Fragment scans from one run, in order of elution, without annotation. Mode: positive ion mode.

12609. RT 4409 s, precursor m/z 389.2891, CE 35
strong (>30%): 371.3783
medium (5-30%): 353.3921
weak (<5%): 372.2339

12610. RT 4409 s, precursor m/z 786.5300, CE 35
strong (>30%): 601.4854
weak (<5%): 768.5445 688.5842

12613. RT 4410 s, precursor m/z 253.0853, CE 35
strong (>30%): 253.0872
medium (5-30%): 150.9875
weak (<5%): 238.0881 225.0870 152.0097 239.1336 226.1918 197.1040

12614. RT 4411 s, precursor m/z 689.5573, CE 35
strong (>30%): 671.4754
medium (5-30%): 300.2947 653.5480 555.7921 501.1254 355.2349
weak (<5%): 503.1860 525.7236 629.4996 527.3192 529.0737 301.3686 565.5596 567.9963 468.3277 566.2844 376.3476 228.2564 506.0954

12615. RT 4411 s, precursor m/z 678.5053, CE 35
strong (>30%): 545.1647 620.9052 500.9190 660.6766 496.4799 407.4978 478.0166 450.4611 383.2455
medium (5-30%): 565.6481 495.4853 551.5721 634.6243 591.5002 427.2789 644.5655 630.4079 621.8093 325.1850 478.7827 563.9355 422.3355

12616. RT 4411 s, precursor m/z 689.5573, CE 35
strong (>30%): 673.4278 672.5649 527.1995 633.8050
medium (5-30%): 547.4923 304.0438 664.1509 577.6548 322.8306 601.3779 464.8459 391.4395 332.2721 271.1658 603.5418 568.8591 550.8824 637.3344 416.0543 632.4761 674.3766 657.6370

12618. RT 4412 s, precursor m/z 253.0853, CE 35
strong (>30%): 151.0356 238.0939
medium (5-30%): 225.2127 152.0718 129.1264 197.1576 185.1839 167.0386
weak (<5%): 226.0099 211.2316 179.0535

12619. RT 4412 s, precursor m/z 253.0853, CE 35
strong (>30%): 151.0238
medium (5-30%): 152.0922 238.0861 225.2030 239.2136 197.0573 130.0423
weak (<5%): 185.0394 165.9884 128.9866 226.2154 181.9586

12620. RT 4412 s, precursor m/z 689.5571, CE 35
strong (>30%): 671.4693
medium (5-30%): 417.1046 487.3497 612.6454 277.2363 471.2830 499.4604
weak (<5%): 457.1506 527.0991 405.3669 659.4167 425.4899 313.3401 367.2180 433.0233 560.9721 624.9499

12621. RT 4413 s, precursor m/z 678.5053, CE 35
strong (>30%): 654.1975 660.0880 450.1948 596.0453 422.4609 447.4048
medium (5-30%): 468.0245 334.3194 646.2393 587.4707 629.2285 580.4849 562.2524 660.8970 369.1993 642.4464 458.1324 440.1888 347.3588 652.2689 605.9324 503.7356

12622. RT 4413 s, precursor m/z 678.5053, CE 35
strong (>30%): 660.3887
medium (5-30%): 451.1674 468.3857 473.4719 645.4316 648.5158 188.9482

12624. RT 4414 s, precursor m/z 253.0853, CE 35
strong (>30%): 150.9998
medium (5-30%): 152.0573 238.1749 225.0702 129.0439 197.1530
weak (<5%): 179.1939

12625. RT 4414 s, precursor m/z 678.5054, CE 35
strong (>30%): 633.2828 652.3780 450.5060 283.3181 661.3963 339.1569 391.6580 642.4216
medium (5-30%): 491.2675 619.4340 384.6626 183.7881 443.7018

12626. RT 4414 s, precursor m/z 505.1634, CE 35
strong (>30%): 253.1515
medium (5-30%): 355.2137 496.3934 486.5070 379.4254 327.1630 431.3421 495.4306 421.2697 500.4898 412.8308 307.3649 469.5204
weak (<5%): 461.1571 464.0078 316.2159 456.0768 317.0770 468.5611 471.3517 224.9733 487.5540

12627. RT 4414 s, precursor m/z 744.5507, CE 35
strong (>30%): 604.6518 603.5878

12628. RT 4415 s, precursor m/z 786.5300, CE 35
strong (>30%): 601.4998
medium (5-30%): 767.0552
weak (<5%): 768.3178 726.7932 597.6063 350.4340 504.4755

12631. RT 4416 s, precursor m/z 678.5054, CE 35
strong (>30%): 660.0852 468.3977 478.2875 475.2054 496.1608 661.2899 495.3558 256.0099 651.8741 634.7341 632.3087
medium (5-30%): 537.8862 570.8297 376.2509 582.1160 458.3120 426.3129 523.2751

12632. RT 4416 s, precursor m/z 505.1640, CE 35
strong (>30%): 253.1788 487.3014
medium (5-30%): 486.3288 184.1437 469.1378 355.0823 445.1170 379.3471 330.3154 472.8866 469.8637 415.3243 443.4558 468.1457
weak (<5%): 363.0806 447.2450 377.7598 422.8841 191.1458 429.4885 294.1126 364.2696

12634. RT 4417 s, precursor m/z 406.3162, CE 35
strong (>30%): 357.1685 389.2346 385.2057 360.3873 343.1184
medium (5-30%): 339.3393 225.1770 267.2990 221.2374 371.0685 156.0736 364.9981 329.2613 289.0371 306.3447 327.0925 346.3062 315.1803 239.1277 153.0862 347.3706 394.4576

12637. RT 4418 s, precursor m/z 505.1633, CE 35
strong (>30%): 253.2310 487.3540 313.3908
medium (5-30%): 253.9685 485.7821 477.2206 388.3816 355.2163 315.3886 185.2067 444.2773
weak (<5%): 184.0856 236.9365 329.1686 473.2360 470.1405 414.1834 443.3694 454.7160

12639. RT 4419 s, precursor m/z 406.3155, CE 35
strong (>30%): 388.4225 360.1457
medium (5-30%): 385.3524 357.7790 299.0882 295.1925 375.3174 343.1399 371.3913 350.3289 148.8897 154.9374 194.9209 374.6541 214.8502 344.4017 334.4117
weak (<5%): 171.1761 232.2162 281.0494 332.3242 255.0040

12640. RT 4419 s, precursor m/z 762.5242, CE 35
strong (>30%): 577.6602
weak (<5%): 502.4408 646.3367 353.0925 373.0609 503.3079 287.9133 444.3509

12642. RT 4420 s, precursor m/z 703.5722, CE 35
strong (>30%): 685.5385 686.5701
medium (5-30%): 626.5555 627.4511 695.5968 393.7018
weak (<5%): 604.6099 563.5947

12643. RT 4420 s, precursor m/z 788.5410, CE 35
strong (>30%): 603.4813
medium (5-30%): 770.6540

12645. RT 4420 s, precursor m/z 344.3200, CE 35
strong (>30%): 326.2798
medium (5-30%): 300.3408 282.3361 295.1057 184.2185
weak (<5%): 327.1327

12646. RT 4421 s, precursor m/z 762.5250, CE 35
strong (>30%): 577.6194
medium (5-30%): 599.0316 716.2125
weak (<5%): 703.4501 744.3677 745.4896 477.8807 467.3993 752.9883 473.3028 524.0507 694.5925

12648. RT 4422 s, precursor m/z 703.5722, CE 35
strong (>30%): 686.5430
medium (5-30%): 687.5880 449.4634 671.6925 626.7051
weak (<5%): 627.3851 555.3486 392.3795 560.2253 339.2897 435.4023 423.1264 575.1282 362.9321

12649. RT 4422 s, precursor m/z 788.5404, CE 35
strong (>30%): 603.5784

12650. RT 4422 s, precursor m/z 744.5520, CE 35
strong (>30%): 603.6157

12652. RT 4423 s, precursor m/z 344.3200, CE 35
strong (>30%): 326.2666
medium (5-30%): 300.3752 295.3217
weak (<5%): 326.9626 184.0872 299.7347

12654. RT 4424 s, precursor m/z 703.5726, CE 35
strong (>30%): 685.5517
medium (5-30%): 680.8530 364.3642 626.2180
weak (<5%): 606.1197 664.2250 352.9562

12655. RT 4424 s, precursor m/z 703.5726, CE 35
strong (>30%): 686.5599 687.4386
medium (5-30%): 629.4232 673.9844 548.0239 545.9764 628.6245 564.7007 562.4191 503.4554 361.4385 696.3354 300.3633 685.8327
weak (<5%): 573.4482 308.3804 631.5618 669.4671 375.0568 614.7578 627.2510 449.5512

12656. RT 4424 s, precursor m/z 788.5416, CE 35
strong (>30%): 603.6599
weak (<5%): 603.0438 627.2430 506.2598 698.4794 225.2278 602.1160

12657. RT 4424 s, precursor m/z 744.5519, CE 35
strong (>30%): 603.5965
weak (<5%): 726.5009

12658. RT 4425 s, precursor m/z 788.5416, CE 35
strong (>30%): 604.6261 603.4709
medium (5-30%): 519.4281
weak (<5%): 684.0808 743.1414

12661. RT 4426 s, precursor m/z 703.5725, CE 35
strong (>30%): 686.5586 687.5453
medium (5-30%): 495.3015 627.4667
weak (<5%): 642.4824 225.1489 403.4576 582.5167 647.5677 603.6725 628.6006 282.2700

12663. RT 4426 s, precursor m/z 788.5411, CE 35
strong (>30%): 604.6232
medium (5-30%): 603.7922
weak (<5%): 771.2894 491.4728 517.3537

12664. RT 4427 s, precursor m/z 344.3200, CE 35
strong (>30%): 326.2686
medium (5-30%): 300.3398 282.2830 295.0894
weak (<5%): 183.7986 309.2622

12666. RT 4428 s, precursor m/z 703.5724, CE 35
strong (>30%): 685.5297
medium (5-30%): 669.3434
weak (<5%): 502.7449 476.3158

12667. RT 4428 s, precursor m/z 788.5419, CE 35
strong (>30%): 604.5270 603.4914
medium (5-30%): 771.1079
weak (<5%): 700.8873 753.4105 716.2148 602.7350 653.5080 627.6474 341.4052

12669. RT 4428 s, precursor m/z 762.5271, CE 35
strong (>30%): 577.6313
medium (5-30%): 716.6453
weak (<5%): 744.4406 536.3442 570.3475 285.3058 293.2853 672.7578 726.4337 508.9707 407.9711

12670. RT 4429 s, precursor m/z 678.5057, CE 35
strong (>30%): 481.2473 648.6649 580.4088 495.4280 662.1183 423.7363 592.1147

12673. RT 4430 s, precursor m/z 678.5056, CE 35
strong (>30%): 660.0674 529.3884 517.6301 581.6354 662.9315 583.5235 617.3962 635.4933 550.4178 630.8833
medium (5-30%): 554.9323 407.6841 423.4417 344.3772 582.2590 400.4240 567.4074 658.5574 607.6165 469.1896 441.4095 613.9130

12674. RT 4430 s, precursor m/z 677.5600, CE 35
strong (>30%): 659.5748 664.8552 669.0449 257.8483 522.8961 563.6320
medium (5-30%): 565.4469 395.1337 504.0452 514.9574 515.7933 301.1751 631.7110 649.4567 599.7858 428.2424 623.3242 418.1793 513.8199

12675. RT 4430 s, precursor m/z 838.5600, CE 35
strong (>30%): 653.6042
medium (5-30%): 796.6165
weak (<5%): 807.0659 802.3247 820.3099

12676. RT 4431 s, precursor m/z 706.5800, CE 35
strong (>30%): 687.5172 688.3277
medium (5-30%): 601.7266 375.6783 565.8946 691.0248 377.0020 688.9356 678.1294 646.5792 593.4648 274.0898 449.3455
weak (<5%): 564.4615 592.3229

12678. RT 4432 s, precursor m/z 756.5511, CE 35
strong (>30%): 685.2984 738.5235 720.1807 518.5517 565.3256 462.1199 663.9509 525.6107 531.4454
medium (5-30%): 691.6687 313.8124 402.0494 614.5482

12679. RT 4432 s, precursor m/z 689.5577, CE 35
strong (>30%): 673.5430 672.4717 529.5179
medium (5-30%): 612.3140 301.3229 619.5912 658.2379 558.5350 674.7328 332.3864 664.5621 550.1949 448.3684 655.4515 587.4100 526.3776 542.3951 680.5611 334.0814 498.5273 223.2669 472.3555

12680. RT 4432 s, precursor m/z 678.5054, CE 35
strong (>30%): 410.1868 347.2858 205.1335 523.1978 300.3304 484.7719
medium (5-30%): 264.8843 452.5057

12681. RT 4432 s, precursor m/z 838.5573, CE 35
strong (>30%): 653.6253
medium (5-30%): 821.0484 734.9573 652.9944 820.2459
weak (<5%): 786.8121 288.1878 369.4420 554.7166 241.1846 550.4229

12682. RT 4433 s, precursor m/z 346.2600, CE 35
strong (>30%): 328.2654
medium (5-30%): 329.0449 293.2880 275.1655 240.9390 309.6683 326.8038 311.3347
weak (<5%): 336.7099 279.3460 227.0320 256.0782 183.0955 184.9403

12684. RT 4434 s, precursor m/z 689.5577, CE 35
strong (>30%): 671.6191
medium (5-30%): 612.5411 630.3028
weak (<5%): 376.8816 315.1093 549.4634 653.4076 666.4893 445.3682 459.0166

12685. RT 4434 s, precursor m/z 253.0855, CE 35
strong (>30%): 151.0330
medium (5-30%): 238.0593 225.0326 151.9725 128.9955 167.1144 155.0261 185.1809 226.2677
weak (<5%): 234.9604 196.9350 190.9239 165.1733 211.1397 179.1148 125.9843 169.0832 217.2305 239.0935

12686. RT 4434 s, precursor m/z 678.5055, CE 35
strong (>30%): 643.1893 367.0881 468.3136 497.4222 306.1405 379.3750 351.3300 562.7029
medium (5-30%): 591.6429 422.2732 605.2648 383.3839 469.4116 348.9615 662.4870 603.4269 476.6885 585.6312

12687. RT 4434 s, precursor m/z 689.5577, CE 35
strong (>30%): 673.3689 672.3764 526.0103
medium (5-30%): 662.4161 270.2151 529.5562 474.4670 603.6605 503.3441 285.0695 491.3766 268.1993 422.7401 554.3101 676.2737 520.2111 575.2455 613.3478 550.4993 625.1797 282.1333 614.9707

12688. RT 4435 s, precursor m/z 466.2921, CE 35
strong (>30%): 448.3577
medium (5-30%): 184.0909

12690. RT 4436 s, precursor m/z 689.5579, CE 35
strong (>30%): 671.5746
medium (5-30%): 506.4599 558.3720 631.3563 501.4878

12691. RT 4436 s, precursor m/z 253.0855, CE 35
strong (>30%): 151.0104
medium (5-30%): 238.2150 225.0628 235.2082 185.1687 128.9802 197.1707 151.9176
weak (<5%): 166.9250 177.1451 217.2532 169.2188 239.2096 210.0487 225.9751 178.9479 132.9620 206.8817 194.2428

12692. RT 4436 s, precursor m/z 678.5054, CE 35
strong (>30%): 367.3339 661.5659 516.1526
medium (5-30%): 349.3504 497.4695 644.6094 605.2620 670.4620 468.4371 356.1438 384.3626 369.2529 633.5322 495.5859 440.2719 450.1726 479.3270

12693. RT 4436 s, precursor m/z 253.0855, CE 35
strong (>30%): 150.9824
medium (5-30%): 151.9913 238.0900 225.2057 128.9353 197.1192 239.0634 236.1615
weak (<5%): 226.1473

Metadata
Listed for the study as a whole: food metagenome, blank sample
Instrument: LTQ-FT (Thermo Fisher Scientific)
Sample: organism: food metagenome; food: Bread
Project: Untargeted metabolome analysis of foods using LC-MS (1)
